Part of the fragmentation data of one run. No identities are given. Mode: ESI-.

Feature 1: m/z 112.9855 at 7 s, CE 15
[
(51.1826 655);
(75.3129 620);
(78.4319 999);
(99.9251 684)
]

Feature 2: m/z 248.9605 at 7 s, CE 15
[
(136.9224 999);
(136.9326 804);
(184.8761 730)
]

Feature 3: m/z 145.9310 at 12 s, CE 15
[
(118.9671 999)
]

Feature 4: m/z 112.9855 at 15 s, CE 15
[
(94.6388 999)
]

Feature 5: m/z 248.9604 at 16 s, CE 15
[
(166.8674 894);
(185.8679 999)
]

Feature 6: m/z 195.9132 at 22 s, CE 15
[
(96.9406 999)
]

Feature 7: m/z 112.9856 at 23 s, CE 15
[
(54.5026 407);
(67.3973 592);
(78.7337 999);
(81.6256 481);
(96.9393 352);
(97.9312 481)
]

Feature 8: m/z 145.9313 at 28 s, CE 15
[
(145.8902 999)
]

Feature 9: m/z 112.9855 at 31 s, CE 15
[
(93.0721 777);
(99.9254 832);
(100.7440 999)
]

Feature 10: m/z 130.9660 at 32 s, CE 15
[
(62.0922 714);
(114.0556 999)
]

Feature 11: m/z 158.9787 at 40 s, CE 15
[
(97.1561 558);
(97.2206 999)
]

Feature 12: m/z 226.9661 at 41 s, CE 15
[
(72.9929 161);
(94.9223 82);
(113.0356 235);
(136.9316 104);
(151.0506 282);
(168.0788 999);
(170.0799 82);
(170.8850 82);
(179.9453 108);
(180.9056 65);
(182.9103 82)
]

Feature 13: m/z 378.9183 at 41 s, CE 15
[
(85.0308 368);
(92.9286 999);
(94.9243 933);
(104.9519 683);
(124.9902 394);
(156.9272 381);
(170.8946 408);
(170.9008 460);
(176.9131 552);
(178.8985 473);
(234.8746 670);
(240.9397 657);
(243.0436 539);
(246.8824 408);
(278.8636 434);
(297.0701 355);
(316.8116 434);
(344.8308 381)
]

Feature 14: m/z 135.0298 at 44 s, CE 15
[
(55.9360 588);
(72.9957 999);
(75.0098 910);
(78.9568 793);
(135.0304 277)
]

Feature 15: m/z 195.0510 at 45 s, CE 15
[
(71.0136 396);
(75.0077 482);
(79.0986 413);
(80.0387 431);
(81.0487 999);
(85.0288 618);
(96.9608 586);
(96.9686 482);
(105.0370 285);
(110.0725 706);
(124.0105 482);
(134.0725 586);
(151.0524 844);
(154.0631 413);
(154.8895 327);
(160.8421 862);
(170.8575 448);
(195.0525 533)
]

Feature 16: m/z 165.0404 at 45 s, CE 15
[
(75.0096 349);
(79.9566 698);
(80.0067 180);
(80.9654 421);
(82.0329 253);
(106.9799 419);
(106.9837 490);
(123.0562 241);
(124.0087 999);
(141.1741 229);
(165.0402 228)
]

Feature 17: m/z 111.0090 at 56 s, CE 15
[
(75.6035 999)
]

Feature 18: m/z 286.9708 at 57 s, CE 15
[
(96.0196 42);
(111.0077 42);
(124.0150 334);
(127.9575 50);
(150.0587 44);
(167.0213 999);
(168.0263 90);
(169.0264 49);
(188.9860 42);
(192.0655 134)
]

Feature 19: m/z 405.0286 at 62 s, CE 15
[
(96.0087 58);
(96.9578 44);
(109.0311 59);
(111.0086 999);
(129.0179 51);
(173.0116 54);
(188.9856 41);
(191.0206 607);
(193.0275 66);
(210.0645 52);
(215.9810 48);
(233.0089 45);
(253.0834 74);
(256.9911 45);
(333.0311 42);
(340.0044 41);
(360.1021 52)
]

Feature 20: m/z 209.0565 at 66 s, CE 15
[
(87.0102 251);
(106.9818 303);
(108.0473 210);
(124.0056 168);
(132.0443 200);
(132.9081 158);
(138.0552 999);
(139.0613 284);
(151.0487 200);
(151.8865 305);
(165.0612 157);
(165.0654 669)
]

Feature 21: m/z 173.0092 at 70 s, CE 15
[
(93.0349 766);
(95.0341 799);
(131.0841 999)
]

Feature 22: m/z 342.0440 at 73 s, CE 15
[
(96.9611 230);
(108.0201 93);
(128.0358 117);
(132.9580 142);
(133.0151 147);
(150.0455 185);
(165.0423 115);
(166.0495 999);
(194.0264 122);
(194.0441 406);
(197.0736 95);
(220.0283 93);
(222.0425 95);
(222.9944 134);
(225.0562 130);
(236.0571 107);
(238.0321 181);
(321.0714 93)
]

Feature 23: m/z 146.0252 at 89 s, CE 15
[
(86.7663 999);
(92.0257 514);
(118.0296 457)
]

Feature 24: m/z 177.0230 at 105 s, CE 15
[
(83.0251 546);
(122.0253 719);
(135.0064 546);
(136.0756 575);
(137.0416 575);
(138.0315 999);
(159.8835 518);
(161.0245 892)
]

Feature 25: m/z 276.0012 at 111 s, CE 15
[
(84.0464 67);
(93.0344 64);
(109.0419 180);
(110.0265 70);
(124.0076 103);
(127.0510 807);
(128.0362 280);
(139.8239 45);
(145.0621 999);
(150.0577 133);
(151.0600 115);
(182.0589 73);
(194.0448 92);
(197.0804 45);
(276.0005 75)
]

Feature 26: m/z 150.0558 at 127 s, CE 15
[
(93.0355 394);
(108.0220 683);
(108.0333 605);
(109.0294 999);
(150.0544 605)
]

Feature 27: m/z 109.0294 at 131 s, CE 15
[
(101.3410 999)
]

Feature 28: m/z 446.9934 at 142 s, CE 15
[
(79.9574 43);
(80.9649 53);
(132.0449 67);
(212.0020 999);
(213.0052 104);
(213.9982 52)
]

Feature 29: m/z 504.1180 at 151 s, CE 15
[
(84.0435 116);
(113.0266 157);
(125.0354 116);
(127.0526 208);
(145.0610 671);
(146.0647 116);
(162.0279 132);
(197.1286 178);
(212.0026 999);
(221.0471 125);
(241.1171 217);
(257.0510 134);
(263.1045 139);
(302.1148 434);
(324.0990 264);
(331.1149 145);
(436.1297 134);
(489.1443 121)
]

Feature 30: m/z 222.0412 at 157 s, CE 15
[
(110.0378 561);
(124.9423 513);
(131.0494 757);
(135.0462 806);
(136.0771 928);
(137.0618 464);
(140.0483 708);
(141.0337 855);
(151.0790 488);
(152.0485 999);
(153.0206 683);
(154.0385 488);
(161.0612 616);
(161.0971 855);
(164.0515 903);
(166.9986 635);
(177.0518 610);
(179.0335 928)
]

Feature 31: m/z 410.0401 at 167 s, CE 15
[
(187.0078 42);
(260.0171 93);
(284.0959 62);
(285.0246 50);
(285.0993 116);
(286.0933 376);
(287.0958 61);
(328.0857 141);
(329.0894 265);
(330.0834 999);
(331.0860 215);
(410.0406 479)
]

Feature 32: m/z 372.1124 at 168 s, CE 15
[
(135.0458 158);
(191.0708 51);
(208.0973 92);
(292.1554 999);
(293.1589 213);
(372.1115 527)
]

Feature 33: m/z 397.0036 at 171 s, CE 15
[
(107.0505 307);
(187.0074 999);
(188.0108 92)
]

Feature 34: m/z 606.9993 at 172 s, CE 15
[
(107.0504 134);
(187.0074 999);
(188.0095 71);
(397.0043 273);
(398.0052 44)
]

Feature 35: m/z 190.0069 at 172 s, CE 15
[
(107.0505 999);
(108.0536 150);
(109.0561 96)
]

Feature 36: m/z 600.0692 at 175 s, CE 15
[
(187.0076 209);
(227.0382 84);
(271.0294 90);
(300.0908 48);
(333.0121 196);
(344.0810 672);
(345.0846 150);
(346.0784 205);
(361.1111 97);
(412.9689 52);
(424.0380 999);
(425.0407 188);
(426.0356 347);
(441.0710 77);
(521.0260 158);
(522.0309 42)
]

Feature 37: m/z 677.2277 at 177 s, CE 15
[
(102.9582 45);
(107.0511 180);
(131.9066 55);
(187.0083 999);
(189.0019 95);
(213.1060 177);
(242.1200 89);
(287.1393 86);
(308.0867 43);
(333.1914 79);
(399.0098 48);
(400.0980 43);
(462.2367 355);
(463.2399 63);
(516.5156 50);
(560.2373 48);
(634.2624 44);
(661.2862 167)
]

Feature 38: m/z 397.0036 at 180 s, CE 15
[
(79.9586 43);
(107.0506 294);
(172.9938 48);
(187.0075 999);
(188.0056 84);
(188.0119 55);
(189.0034 48);
(202.0564 44);
(205.0509 42);
(222.0830 52)
]

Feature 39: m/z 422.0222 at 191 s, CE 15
[
(227.0383 63);
(258.0203 140);
(283.0287 56);
(298.0756 165);
(299.0775 46);
(300.0710 70);
(342.0656 999);
(343.0691 215);
(344.0629 393);
(345.0656 43);
(422.0212 260)
]

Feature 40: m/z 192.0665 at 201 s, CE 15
[
(108.0198 351);
(109.0152 777);
(135.0443 333);
(137.0221 461);
(148.0748 999);
(149.0067 333);
(149.0230 777);
(149.0643 684);
(158.8965 851);
(161.0283 278);
(162.0335 278);
(173.8915 426);
(192.0667 261)
]

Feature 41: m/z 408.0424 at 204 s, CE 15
[
(163.0178 31);
(222.0433 65);
(243.0090 175);
(244.0136 39);
(245.0067 58);
(258.0192 101);
(260.0168 42);
(271.0280 39);
(283.0287 30);
(284.0351 55);
(300.0901 137);
(302.0876 40);
(327.0793 48);
(328.0855 645);
(329.0887 116);
(330.0832 225);
(331.0857 32);
(408.0425 999)
]

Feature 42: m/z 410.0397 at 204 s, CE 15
[
(163.0195 53);
(222.0461 40);
(244.0143 24);
(245.0052 91);
(245.0099 54);
(246.0136 24);
(258.0206 36);
(259.0121 23);
(260.0176 77);
(284.0349 34);
(285.0245 24);
(286.0332 77);
(302.0873 74);
(328.0834 59);
(329.0894 124);
(330.0833 511);
(331.0856 112);
(410.0400 999)
]

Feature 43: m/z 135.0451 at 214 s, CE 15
[
(91.0560 934);
(135.0444 999)
]

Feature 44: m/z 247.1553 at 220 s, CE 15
[
(106.9817 384);
(108.0218 343);
(108.9753 220);
(131.0489 453);
(136.9316 206);
(138.9889 999);
(147.8923 316);
(158.0560 370);
(159.0468 384);
(165.0152 617);
(165.1322 233);
(167.0136 590);
(167.0367 411);
(167.8628 206);
(172.8839 274);
(187.0179 233);
(187.0765 315);
(210.8590 233)
]

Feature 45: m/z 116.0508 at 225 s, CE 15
[
(99.9230 353);
(99.9287 571);
(100.5730 593);
(104.2061 404);
(116.0522 999)
]

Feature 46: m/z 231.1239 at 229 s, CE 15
[
(79.0173 372);
(103.8783 333);
(108.0905 999);
(116.0719 528);
(117.0753 568);
(129.8947 470);
(148.0854 705);
(151.0386 999);
(151.1117 450);
(153.1303 764);
(155.9796 431);
(157.0668 353);
(159.0429 450);
(168.8631 509);
(169.1243 548);
(186.8747 529);
(187.8848 568);
(203.0607 353)
]

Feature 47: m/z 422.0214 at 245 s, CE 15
[
(125.0627 147);
(159.0838 216);
(175.0755 169);
(236.0606 231);
(236.0655 156);
(243.0089 500);
(245.0060 132);
(258.0193 157);
(283.1345 247);
(301.1471 222);
(317.1736 605);
(318.1799 134);
(342.0633 999);
(343.0614 182);
(343.0703 137);
(344.0610 412);
(347.1861 145);
(422.0190 745)
]

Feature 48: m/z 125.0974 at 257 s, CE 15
[
(71.0548 999)
]

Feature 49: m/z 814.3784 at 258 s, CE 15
[
(96.0102 999);
(109.0404 385);
(193.0732 545);
(238.1023 454);
(290.1341 465);
(343.1376 409);
(344.6529 386);
(441.1460 613);
(454.2325 919);
(531.2121 500);
(532.2592 624);
(586.7625 638);
(595.7777 659);
(601.2717 613);
(740.3425 488);
(770.8552 818);
(777.8701 885);
(778.8594 386)
]

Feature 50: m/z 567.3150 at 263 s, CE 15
[
(113.1364 73);
(116.0725 75);
(125.1068 84);
(173.9982 82);
(185.1707 73);
(185.8874 84);
(207.0654 73);
(209.1067 82);
(311.0916 87);
(340.9528 87);
(345.2085 75);
(374.1154 126);
(412.2868 84);
(452.2917 104);
(491.0898 82);
(507.1476 80);
(523.7181 100);
(567.3135 999)
]

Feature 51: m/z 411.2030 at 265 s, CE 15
[
(113.0232 305);
(153.0609 272);
(178.0196 313);
(191.1049 313);
(219.0677 288);
(235.0949 915);
(236.0982 263);
(237.1127 610);
(249.1132 272);
(258.0772 288);
(263.1282 288);
(277.0355 420);
(295.1516 404);
(300.0848 264);
(314.7181 247);
(345.1517 480);
(380.9377 297);
(411.2021 999)
]

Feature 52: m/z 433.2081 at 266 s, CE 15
[
(113.0238 576);
(140.9836 671);
(151.0385 484);
(166.0469 531);
(218.0014 546);
(225.0466 983);
(243.0102 905);
(259.0270 515);
(260.0103 734);
(260.1049 999);
(261.0096 749);
(303.7800 531);
(356.0762 478);
(356.0839 962);
(356.0969 525);
(357.1345 515);
(369.0941 796);
(387.1873 702)
]

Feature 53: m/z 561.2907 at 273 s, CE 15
[
(127.0514 184);
(145.0620 193);
(207.1507 140);
(251.1404 68);
(269.1513 999);
(270.1547 162);
(561.2913 199)
]

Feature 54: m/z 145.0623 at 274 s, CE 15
[
(89.5689 437);
(94.7214 999)
]

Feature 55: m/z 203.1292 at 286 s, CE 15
[
(99.0804 319);
(113.0963 957);
(125.0258 701);
(146.0405 404);
(163.0785 383);
(184.0925 829);
(188.0474 531);
(203.1264 999)
]

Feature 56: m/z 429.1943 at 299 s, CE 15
[
(113.0277 54);
(117.0220 71);
(163.0239 56);
(176.8951 83);
(190.8345 63);
(197.1577 56);
(227.1625 46);
(232.0061 49);
(255.1602 90);
(282.1521 61);
(299.1396 59);
(338.1444 63);
(339.2348 66);
(369.0924 66);
(383.1690 51);
(385.1704 49);
(401.2318 53);
(429.1961 999)
]

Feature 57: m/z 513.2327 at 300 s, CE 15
[
(78.9306 166);
(163.0781 259);
(174.9538 303);
(174.9594 172);
(187.0063 191);
(221.1539 228);
(247.0613 246);
(309.0352 252);
(331.1896 166);
(336.1863 259);
(337.0718 160);
(337.2043 265);
(372.1570 160);
(382.1718 154);
(393.2134 154);
(429.1979 203);
(470.1512 228);
(513.2338 999)
]

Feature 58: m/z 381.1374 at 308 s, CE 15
[
(80.9664 55);
(85.0297 48);
(96.9606 46);
(110.9752 48);
(127.0509 74);
(136.0902 42);
(173.0985 48);
(191.0402 40);
(195.0479 101);
(205.0901 52);
(245.1919 40);
(247.0984 48);
(263.0878 38);
(294.9045 44);
(320.1475 46);
(337.1707 61);
(339.1231 40);
(381.1373 999)
]

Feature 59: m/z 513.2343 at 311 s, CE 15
[
(139.0741 281);
(146.9616 371);
(172.9888 331);
(174.9553 311);
(209.1177 321);
(217.7891 472);
(280.1083 582);
(291.0980 331);
(324.0924 382);
(326.1052 301);
(336.1932 653);
(337.1964 999);
(337.2071 440);
(338.2051 572);
(393.0352 318);
(466.0922 291);
(513.2268 430);
(513.2365 925)
]

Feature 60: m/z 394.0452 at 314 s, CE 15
[
(79.9571 75);
(127.0401 60);
(159.0718 57);
(163.0181 127);
(187.0076 62);
(190.9504 31);
(193.0348 36);
(209.1802 32);
(221.1150 35);
(244.0346 65);
(261.8465 41);
(267.1344 94);
(269.0316 45);
(269.0477 63);
(312.0581 35);
(314.0892 89);
(318.1713 72);
(394.0453 999)
]

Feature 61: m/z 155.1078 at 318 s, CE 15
[
(139.8908 999)
]

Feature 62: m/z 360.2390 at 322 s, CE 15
[
(74.0242 116);
(120.0457 52);
(129.0173 77);
(133.0262 60);
(154.1227 46);
(159.0634 71);
(184.1325 168);
(186.1473 48);
(187.1386 60);
(199.0801 73);
(224.1964 52);
(270.0417 54);
(289.0148 54);
(294.9740 69);
(317.0606 69);
(319.1778 58);
(345.0702 46);
(360.2374 999)
]

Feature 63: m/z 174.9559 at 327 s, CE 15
[
(86.9756 999);
(121.0294 217);
(147.0833 463);
(152.0324 217);
(163.0374 217)
]

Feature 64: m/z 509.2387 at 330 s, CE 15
[
(113.0234 81);
(333.2074 999);
(334.2114 261);
(335.2138 72);
(509.2392 111)
]

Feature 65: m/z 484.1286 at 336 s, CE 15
[
(187.0391 256);
(207.1370 209);
(238.0726 194);
(260.9917 356);
(265.0215 201);
(272.1322 999);
(275.0920 194);
(282.1375 217);
(295.0476 472);
(307.1278 217);
(320.9850 279);
(331.0823 325);
(373.1578 194);
(405.1642 201);
(420.2102 325);
(420.2476 201);
(467.2930 294);
(484.1268 178)
]

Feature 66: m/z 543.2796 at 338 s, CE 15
[
(85.0293 6);
(113.0244 12);
(337.2371 8);
(425.2532 10);
(525.2704 14);
(543.2807 999)
]

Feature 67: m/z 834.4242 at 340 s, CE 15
[
(149.0610 317);
(192.9845 283);
(241.1209 276);
(242.1219 297);
(285.0778 331);
(461.1323 275);
(461.1413 999);
(462.1685 317);
(476.2820 317);
(501.2594 393);
(543.2819 339);
(563.0930 310);
(699.1956 255);
(720.5471 324);
(723.0195 310);
(752.5765 283);
(757.7271 297);
(816.4186 545)
]

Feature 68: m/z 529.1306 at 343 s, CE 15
[
(167.0229 561);
(171.0496 447);
(175.0703 421);
(194.1909 561);
(199.0711 536);
(243.1261 460);
(246.0130 409);
(260.8823 434);
(269.0074 575);
(281.0699 460);
(292.8614 536);
(295.1955 472);
(307.0333 472);
(325.1232 549);
(350.1457 625);
(443.1278 434);
(462.1461 999);
(470.1979 409)
]

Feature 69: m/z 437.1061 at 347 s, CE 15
[
(85.0292 485);
(113.0241 999);
(117.0183 281);
(120.0603 325);
(122.0363 276);
(129.0175 170);
(162.0713 257);
(163.0417 684);
(175.0266 189);
(178.0619 562);
(194.0958 189);
(216.1205 194);
(219.1378 218);
(245.8804 238);
(261.1115 291);
(262.1151 301);
(270.0916 189);
(369.1161 369)
]

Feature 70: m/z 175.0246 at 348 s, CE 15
[
(118.9667 888);
(130.9650 999)
]

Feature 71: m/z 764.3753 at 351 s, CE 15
[
(146.9579 291);
(185.0684 354);
(302.1101 291);
(339.3076 493);
(346.1469 303);
(355.4211 354);
(394.1634 607);
(397.1410 430);
(462.9162 329);
(475.2178 291);
(482.3314 329);
(528.2167 392);
(577.4385 443);
(631.3348 519);
(705.1188 329);
(721.2982 405);
(755.8745 379);
(764.3824 999)
]

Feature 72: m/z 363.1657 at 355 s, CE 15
[
(103.0545 176);
(141.0926 149);
(141.1263 199);
(150.0679 344);
(167.1062 153);
(191.0714 138);
(198.9996 134);
(202.8051 145);
(218.0836 195);
(220.1323 145);
(233.0264 207);
(250.1099 138);
(265.1490 165);
(274.7992 126);
(277.0767 149);
(283.0995 191);
(319.0765 207);
(363.1673 999)
]

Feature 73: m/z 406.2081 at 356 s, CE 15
[
(89.0248 371);
(96.9595 371);
(113.0244 741);
(117.9375 393);
(148.0553 524);
(172.0763 513);
(177.0886 349);
(198.1158 327);
(215.1076 808);
(229.0851 458);
(273.0539 338);
(273.1056 408);
(291.1236 709);
(311.1636 404);
(311.8315 513);
(331.1868 348);
(361.2061 371);
(406.2063 999)
]

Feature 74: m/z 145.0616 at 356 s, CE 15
[
(144.0458 999)
]

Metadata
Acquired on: Waters SYNAPT G2-S
